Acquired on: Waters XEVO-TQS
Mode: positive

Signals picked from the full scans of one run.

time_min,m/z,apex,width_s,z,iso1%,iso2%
1.49,130.996,1.4e6,7,-,-,-
1.50,109.094,2.0e6,7,-,-,-
1.50,218.665,1.8e6,8,-,-,-
1.50,104.867,1.8e6,22,-,-,-
1.50,90.905,1.6e6,8,-,-,-
1.50,175.824,1.2e6,10,-,-,-
1.50,156.804,1.0e6,11,-,-,-
1.52,170.829,2.6e6,8,-,-,-
1.52,84.373,1.7e6,8,-,-,-
1.52,80.786,1.5e6,22,-,-,-
1.54,137.080,2.2e6,21,-,-,-
1.54,148.607,1.9e6,12,-,-,-
1.54,116.458,1.8e6,34,-,-,-
1.54,110.631,1.7e6,17,-,-,-
1.54,108.901,1.7e6,14,-,-,-
1.54,111.399,1.6e6,29,-,-,-
1.54,97.246,1.6e6,28,-,-,-
1.54,196.636,1.5e6,7,-,-,-
1.54,179.090,1.4e6,12,-,-,-
1.54,142.011,1.2e6,6,-,-,-
1.55,111.271,2.9e6,13,-,-,-
1.55,115.818,2.1e6,18,-,-,-
1.55,97.118,1.9e6,9,-,-,-
1.55,73.934,1.8e6,23,-,-,-
1.55,97.950,1.7e6,7,-,-,-
1.55,202.848,1.5e6,17,-,-,-
1.55,97.886,1.4e6,13,-,-,-
1.55,56.321,1.4e6,8,-,-,-
1.55,176.336,1.3e6,6,-,-,-
1.55,74.126,1.2e6,6,-,-,-
1.55,100.832,1.1e6,7,-,-,-
1.57,95.196,2.6e6,36,-,-,-
1.57,110.759,2.5e6,19,-,-,-
1.57,160.711,2.2e6,36,-,-,-
1.57,181.331,2.1e6,10,-,-,-
1.57,158.790,2.0e6,24,-,-,-
1.57,83.028,1.8e6,7,-,-,-
1.57,133.365,1.8e6,24,-,-,-
1.57,109.030,1.7e6,10,-,-,-
1.57,71.628,1.6e6,18,-,-,-
1.57,131.060,1.4e6,19,-,-,-
1.57,196.572,1.4e6,11,-,-,-
1.57,68.938,1.4e6,15,-,-,-
1.57,174.095,1.3e6,7,-,-,-
1.59,160.839,2.5e6,121,-,-,-
1.59,60.420,2.4e6,31,-,-,-
1.59,98.078,1.6e6,6,-,-,-
1.59,236.147,1.4e6,16,-,-,-
1.59,161.415,1.1e6,9,-,-,-
1.60,149.184,2.8e6,43,-,-,-
1.60,105.315,2.4e6,14,-,-,-
1.60,58.499,2.1e6,27,-,-,-
1.60,279.498,2.1e6,30,-,-,-
1.60,159.238,1.9e6,27,-,-,-
1.60,137.272,1.6e6,24,-,-,-
1.60,115.882,1.5e6,14,-,-,-
1.62,117.291,5.6e6,27,-,-,-
1.62,148.671,2.7e6,17,-,-,-
1.62,161.927,2.3e6,8,-,-,-
1.62,155.011,2.1e6,78,-,-,-
1.62,176.144,2.0e6,18,-,-,-
1.62,158.661,2.0e6,21,-,-,-
1.62,80.850,1.9e6,15,-,-,-
1.62,74.190,1.9e6,10,-,-,-
1.62,91.097,1.7e6,21,-,-,-
1.62,68.874,1.4e6,6,-,-,-
1.64,57.794,4.0e6,15,-,-,-
1.64,94.940,2.5e6,76,-,-,-
1.64,160.775,2.5e6,82,-,-,-
1.64,148.735,2.5e6,18,-,-,-
1.64,83.989,2.3e6,18,-,-,-
1.64,153.410,1.7e6,8,-,-,-
1.64,105.187,1.7e6,6,-,-,-
1.64,87.959,1.7e6,26,-,-,-
1.64,155.331,1.6e6,14,-,-,-
1.64,73.613,1.6e6,15,-,-,-
1.64,135.031,1.2e6,7,-,-,-
1.64,80.914,1.2e6,10,-,-,-
1.65,111.079,3.5e6,8,-,-,-
1.65,94.620,2.5e6,23,-,-,-
1.65,180.627,2.0e6,18,-,-,-
1.65,130.035,2.0e6,33,-,-,-
1.65,219.434,1.9e6,58,-,-,-
1.65,59.459,1.8e6,11,-,-,-
1.65,91.290,1.8e6,17,-,-,-
1.65,73.998,1.7e6,35,-,-,-
1.65,72.076,1.5e6,8,-,-,-
1.67,82.772,2.0e6,10,-,-,-
1.67,196.828,2.0e6,19,-,-,-
1.67,87.895,1.6e6,9,-,-,-
1.67,57.538,1.5e6,15,-,-,-
1.67,174.031,1.4e6,11,-,-,-
1.67,97.822,1.2e6,6,-,-,-
1.69,179.026,1.8e6,15,-,-,-
1.69,115.946,1.7e6,20,-,-,-
1.69,199.326,1.6e6,6,-,-,-
1.69,116.074,1.5e6,14,-,-,-
1.69,90.777,1.5e6,10,-,-,-
1.69,136.632,1.4e6,10,-,-,-
1.69,104.803,1.4e6,11,-,-,-
1.69,105.059,1.3e6,13,-,-,-
1.69,136.055,1.2e6,8,-,-,-
1.70,155.203,2.7e6,18,-,-,-
1.70,56.321,2.7e6,19,-,-,-
1.70,153.346,2.6e6,42,-,-,-
1.70,161.031,2.4e6,9,-,-,-
1.70,55.681,2.3e6,18,-,-,-
1.70,165.193,2.2e6,72,-,-,-
1.70,148.927,1.9e6,15,-,-,-
1.70,72.204,1.8e6,4,-,-,-
1.70,73.805,1.6e6,9,-,-,-
1.70,165.001,1.3e6,9,-,-,-
1.70,135.927,1.3e6,6,-,-,-
1.70,198.814,1.1e6,7,-,-,-
1.72,164.809,2.3e6,9,-,-,-
1.72,83.092,2.2e6,19,-,-,-
1.72,154.563,2.1e6,23,-,-,-
1.72,116.138,1.7e6,24,-,-,-
1.72,157.509,1.6e6,23,-,-,-
1.72,137.336,1.6e6,12,-,-,-
1.74,176.656,2.7e6,40,-,-,-
1.74,160.647,1.8e6,12,-,-,-
1.74,95.324,1.7e6,11,-,-,-
1.74,179.282,1.7e6,12,-,-,-
1.74,142.331,1.5e6,22,-,-,-
1.74,120.941,1.2e6,12,-,-,-
1.75,152.962,3.8e6,7,-,-,-
1.75,111.207,3.2e6,25,-,-,-
1.75,109.222,1.9e6,6,-,-,-
1.75,84.309,1.8e6,14,-,-,-
1.75,98.014,1.7e6,10,-,-,-
1.75,129.971,1.5e6,13,-,-,-
1.75,84.373,1.1e6,6,-,-,-
1.77,148.991,2.5e6,34,-,-,-
1.77,130.227,2.3e6,19,-,-,-
1.77,97.950,1.6e6,9,-,-,-
1.77,90.905,1.3e6,13,-,-,-
1.77,98.142,1.3e6,6,-,-,-
1.79,58.370,2.0e6,32,-,-,-
1.79,104.931,1.9e6,12,-,-,-
1.79,365.108,1.7e6,10,-,-,-
1.79,161.415,1.4e6,10,-,-,-
1.79,101.152,1.2e6,9,-,-,-
1.80,152.642,2.6e6,23,-,-,-
1.80,159.302,2.3e6,34,-,-,-
1.80,196.636,1.6e6,11,-,-,-
1.80,60.868,1.5e6,25,-,-,-
1.80,151.681,1.1e6,6,-,-,-
1.82,219.498,2.1e6,21,-,-,-
1.82,97.182,1.9e6,5,-,-,-
1.82,119.468,1.8e6,27,-,-,-
1.82,55.616,1.8e6,24,-,-,-
1.82,219.369,1.8e6,20,-,-,-
1.82,171.405,1.6e6,7,-,-,-
1.82,134.646,1.5e6,7,-,-,-
1.84,70.347,3.5e6,11,-,-,-
1.84,55.745,2.9e6,34,-,-,-
1.84,72.012,2.1e6,51,-,-,-
1.84,87.831,1.8e6,23,-,-,-
1.84,180.755,1.8e6,19,-,-,-
1.84,171.149,1.4e6,12,-,-,-
1.84,72.076,1.4e6,5,-,-,-
1.84,120.813,1.3e6,10,-,-,-
1.85,59.523,5.0e6,73,-,-,-
1.85,110.823,2.6e6,35,-,-,-
1.85,91.033,2.2e6,14,-,-,-
1.85,71.820,2.1e6,20,-,-,-
1.85,112.040,1.7e6,11,-,-,-
1.85,97.118,1.5e6,13,-,-,-
1.87,136.760,2.2e6,28,-,-,-
1.87,95.196,2.0e6,14,-,-,-
1.87,159.110,1.9e6,23,-,-,-
1.87,136.119,1.8e6,8,-,-,-
1.87,115.882,1.7e6,13,-,-,-
1.87,73.869,1.7e6,31,-,-,-
1.87,135.223,1.6e6,8,-,-,-
1.87,72.140,1.2e6,10,-,-,-
1.89,94.684,2.1e6,32,-,-,-
1.89,97.246,1.7e6,10,-,-,-
1.89,196.700,1.6e6,18,-,-,-
1.90,103.714,2.6e6,47,-,-,-
1.90,71.948,2.2e6,9,-,-,-
1.90,180.947,2.1e6,22,-,-,-
1.90,148.735,1.9e6,18,-,-,-
1.90,199.134,1.9e6,11,-,-,-
1.90,74.126,1.9e6,17,-,-,-
1.90,137.080,1.8e6,14,-,-,-
1.90,203.168,1.7e6,9,-,-,-
1.90,74.254,1.2e6,11,-,-,-
1.92,95.324,1.9e6,18,-,-,-
1.92,148.927,1.8e6,27,-,-,-
1.92,81.235,1.7e6,11,-,-,-
1.92,61.124,1.6e6,19,-,-,-
1.92,143.996,1.5e6,5,-,-,-
1.92,96.797,1.4e6,8,-,-,-
1.92,114.025,1.4e6,14,-,-,-
1.92,136.055,1.4e6,9,-,-,-
1.92,116.202,1.3e6,8,-,-,-
1.92,173.839,1.3e6,8,-,-,-
1.92,179.218,1.2e6,8,-,-,-
